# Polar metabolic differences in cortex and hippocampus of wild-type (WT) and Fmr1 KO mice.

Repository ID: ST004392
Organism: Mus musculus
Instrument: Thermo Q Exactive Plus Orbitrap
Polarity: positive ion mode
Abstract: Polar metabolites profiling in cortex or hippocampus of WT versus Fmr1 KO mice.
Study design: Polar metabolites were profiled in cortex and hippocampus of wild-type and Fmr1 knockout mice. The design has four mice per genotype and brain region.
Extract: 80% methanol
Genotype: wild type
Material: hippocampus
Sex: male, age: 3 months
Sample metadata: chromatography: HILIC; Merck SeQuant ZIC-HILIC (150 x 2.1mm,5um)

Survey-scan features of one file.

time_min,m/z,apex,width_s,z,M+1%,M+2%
7.39,203.102,2.4e5,22,-,-,-
7.39,852.925,2.1e5,9,-,-,-
7.39,688.816,1.9e5,14,-,-,-
7.39,247.129,1.6e5,14,-,-,-
7.39,778.533,1.3e5,14,-,-,-
7.39,428.275,7.9e4,30,-,-,-
7.42,778.342,3.5e5,16,-,-,-
7.42,830.297,2.3e5,14,-,-,-
7.42,128.107,6.6e4,20,-,-,-
7.44,596.077,6.1e5,25,1,22,-
7.44,212.091,2.3e5,14,-,-,-
7.44,640.045,1.9e5,13,-,-,-
7.44,778.406,1.4e5,19,-,-,-
7.44,618.059,1.2e5,22,-,-,-
7.44,428.036,1.2e5,25,-,-,-
7.44,334.139,5.8e4,10,-,-,-
7.47,203.052,3.3e5,23,-,-,-
7.47,639.902,1.8e5,13,-,-,-
7.47,948.026,1.5e5,16,-,-,-
7.47,825.327,1.1e5,9,-,-,-
7.47,212.087,9.9e4,22,-,-,-
7.47,298.096,7.0e4,16,-,-,-
7.47,126.055,6.3e4,13,-,-,-
7.49,308.091,6.2e5,38,1,12,-
7.49,123.040,3.8e5,117,-,-,-
7.49,344.091,3.5e5,14,-,-,-
7.49,173.021,2.2e5,13,-,-,-
7.49,162.077,1.7e5,35,-,-,-
7.49,285.013,1.2e5,12,-,-,-
7.49,332.075,1.2e5,15,-,-,-
7.49,180.086,9.8e4,12,-,-,-
7.49,243.134,6.1e4,10,-,-,-
7.49,125.107,5.7e4,9,-,-,-
7.51,72.081,6.0e5,38,-,-,-
7.51,269.039,5.3e5,16,-,-,-
7.51,86.097,5.3e5,6,-,-,-
7.51,176.092,4.2e5,17,-,-,-
7.51,262.128,3.9e5,19,-,-,-
7.51,168.077,3.7e5,13,-,-,-
7.51,322.106,3.4e5,20,-,-,-
7.51,146.980,9.7e4,12,-,-,-
7.51,183.186,8.5e4,16,-,-,-
7.51,112.051,7.5e4,12,-,-,-
7.51,292.115,7.4e4,10,-,-,-
7.51,330.129,7.2e4,12,-,-,-
7.51,118.082,6.1e4,15,-,-,-
7.51,118.091,5.4e4,10,-,-,-
7.51,158.165,5.1e4,12,-,-,-
7.51,118.123,4.7e4,12,-,-,-
7.54,384.149,1.4e5,20,-,-,-
7.54,147.076,9.9e4,26,-,-,-
7.54,389.104,7.4e4,12,-,-,-
7.54,155.010,6.6e4,7,-,-,-
7.54,339.264,6.4e4,10,-,-,-
7.54,95.086,6.3e4,15,-,-,-
7.54,240.142,6.2e4,9,-,-,-
7.54,286.237,5.1e4,7,-,-,-
7.56,259.092,7.1e5,15,1,11,-
7.56,291.155,2.4e5,20,-,-,-
7.56,429.208,1.8e5,23,-,-,-
7.56,441.154,1.4e5,28,-,-,-
7.56,372.083,1.3e5,17,-,-,-
7.56,400.132,1.2e5,15,-,-,-
7.56,422.105,1.2e5,17,-,-,-
7.56,291.021,8.3e4,10,-,-,-
7.56,236.113,8.0e4,12,-,-,-
7.56,204.098,6.1e4,12,-,-,-
7.56,115.095,4.4e4,7,-,-,-
7.59,300.165,6.6e5,20,1,16,-
7.59,406.131,5.2e5,16,1,17,-
7.59,293.063,2.9e5,15,-,-,-
7.59,812.546,1.3e5,10,-,-,-
7.59,232.042,1.1e5,49,-,-,-
7.59,814.418,1.0e5,13,-,-,-
7.59,127.050,1.0e5,16,-,-,-
7.59,81.045,8.6e4,16,-,-,-
7.59,271.143,8.1e4,13,-,-,-
7.61,201.016,3.3e5,22,-,-,-
7.61,738.769,1.6e5,9,-,-,-
7.61,270.119,1.5e5,20,-,-,-
7.61,222.998,1.3e5,15,-,-,-
7.61,738.815,1.1e5,9,-,-,-
7.61,401.214,8.4e4,13,-,-,-
7.61,351.158,7.6e4,13,-,-,-
7.64,119.090,4.8e5,52,-,-,-
7.64,275.135,1.6e5,17,-,-,-
7.64,340.197,1.2e5,19,-,-,-
7.64,812.496,1.1e5,12,-,-,-
7.66,248.113,7.1e5,17,1,10,-
7.66,738.587,1.8e5,9,-,-,-
7.66,812.394,1.5e5,10,-,-,-
7.66,639.759,1.2e5,9,-,-,-
7.66,255.107,1.0e5,17,-,-,-
7.68,176.128,2.0e5,19,-,-,-
7.68,792.782,8.0e4,12,-,-,-
7.68,378.150,7.4e4,15,-,-,-
7.68,118.091,6.1e4,6,-,-,-
7.71,263.073,5.7e5,16,-,-,-
7.71,82.014,2.2e5,97,-,-,-
7.71,350.101,2.2e5,22,-,-,-
7.71,187.108,1.6e5,17,-,-,-
7.71,260.171,1.1e5,17,-,-,-
7.71,233.149,9.9e4,7,-,-,-
7.73,362.101,5.2e5,16,1,20,-
7.73,135.080,4.0e5,232,-,-,-
7.73,247.140,3.1e5,14,-,-,-
7.73,314.084,2.9e5,14,-,-,-
7.73,163.133,2.4e5,45,-,-,-
7.73,402.093,2.3e5,17,-,-,-
7.73,219.098,1.5e5,13,-,-,-
7.73,205.118,1.2e5,19,-,-,-
7.73,337.160,1.2e5,13,-,-,-
7.76,349.117,4.9e5,20,-,-,-
7.76,766.590,2.6e5,7,-,-,-
7.76,192.050,2.6e5,38,-,-,-
7.76,333.569,2.6e5,9,-,-,-
7.76,766.446,2.5e5,16,-,-,-
7.76,354.076,1.2e5,9,-,-,-
7.76,111.044,1.1e5,59,-,-,-
7.76,190.035,9.4e4,28,-,-,-
7.78,746.383,6.1e5,20,-,-,-
7.78,276.191,3.7e5,13,-,-,-
7.78,174.076,3.5e5,14,-,-,-
7.78,355.170,2.8e5,11,-,-,-
7.78,688.815,2.5e5,9,-,-,-
7.78,746.133,2.3e5,12,3,169,-
7.78,766.518,2.2e5,7,-,-,-
7.78,286.149,1.7e5,12,-,-,-
7.78,417.376,9.9e4,71,-,-,-
7.80,296.066,6.0e5,13,-,-,-
7.80,265.085,4.9e5,14,-,-,-
7.80,746.300,3.8e5,10,-,-,-
7.80,746.551,2.9e5,16,-,-,-
7.80,286.139,1.7e5,10,-,-,-
7.80,813.961,1.6e5,16,-,-,-
7.80,221.018,1.2e5,7,-,-,-
7.83,768.121,7.2e5,26,-,-,-
7.83,688.970,5.5e5,20,-,-,-
7.83,185.111,4.4e5,7,-,-,-
7.83,215.154,3.9e5,4,-,-,-
7.83,746.717,3.4e5,11,-,-,-
7.83,290.134,2.2e5,11,-,-,-
7.83,825.325,2.1e5,10,-,-,-
7.83,119.563,1.8e5,6,-,-,-
7.83,231.145,1.6e5,10,-,-,-
7.83,223.081,1.4e5,12,-,-,-
7.83,192.065,1.3e5,10,-,-,-
7.83,279.093,1.2e5,23,-,-,-
7.85,361.087,7.1e5,10,-,-,-
7.85,688.739,4.6e5,10,-,-,-
7.85,281.095,2.6e5,12,-,-,-
7.85,166.063,1.5e5,7,-,-,-
7.88,125.000,7.4e5,17,-,-,-
7.88,106.087,4.4e5,16,-,-,-
7.88,559.157,3.6e5,7,-,-,-
7.88,895.259,2.4e5,9,-,-,-
7.90,689.278,5.1e5,16,-,-,-
7.92,110.071,7.0e5,10,-,-,-
7.92,426.047,3.6e5,16,-,-,-
7.92,605.171,3.6e5,14,-,-,-
7.92,283.109,3.1e5,10,-,-,-
7.95,689.124,6.5e5,20,-,-,-
7.95,261.117,5.1e5,14,-,-,-
7.95,814.144,3.7e5,13,-,-,-
7.95,91.054,3.5e5,18,-,-,-
7.97,370.052,5.5e5,17,-,-,-
8.04,249.155,6.9e5,24,-,-,-
8.11,332.561,6.2e5,37,-,-,-
8.11,154.058,5.2e5,17,-,-,-
8.16,265.150,3.7e5,11,-,-,-
8.16,92.060,2.8e5,14,-,-,-
8.18,87.079,6.1e5,26,-,-,-
8.18,480.142,4.7e5,23,-,-,-
8.21,72.056,5.3e5,23,-,-,-
8.21,115.063,3.6e5,6,-,-,-
8.23,136.048,5.3e5,17,-,-,-
8.25,264.143,7.3e5,23,-,-,-
8.35,132.102,5.2e5,11,-,-,-
8.35,169.058,5.1e5,11,-,-,-
8.40,746.380,4.6e5,13,-,-,-
8.42,230.096,5.5e5,20,-,-,-
8.42,173.092,2.7e5,16,-,-,-
8.44,189.123,5.9e5,14,-,-,-
8.44,746.132,4.2e5,10,-,-,-
8.47,367.149,4.5e5,20,-,-,-
8.47,647.133,3.2e5,8,-,-,-
8.47,272.091,2.8e5,10,-,-,-
8.47,130.061,2.7e5,8,-,-,-
8.47,102.092,2.4e5,37,-,-,-
8.49,171.076,5.5e5,16,-,-,-
8.49,120.066,4.0e5,17,-,-,-
8.49,126.030,3.5e5,11,-,-,-
8.49,876.106,2.8e5,8,-,-,-
8.49,416.373,2.0e5,24,-,-,-
8.49,170.093,1.7e5,30,-,-,-
8.51,751.094,4.3e5,10,-,-,-
8.51,167.048,4.3e5,17,-,-,-
8.51,85.042,2.9e5,16,-,-,-
8.51,84.048,2.8e5,10,-,-,-
8.51,95.013,1.7e5,14,-,-,-
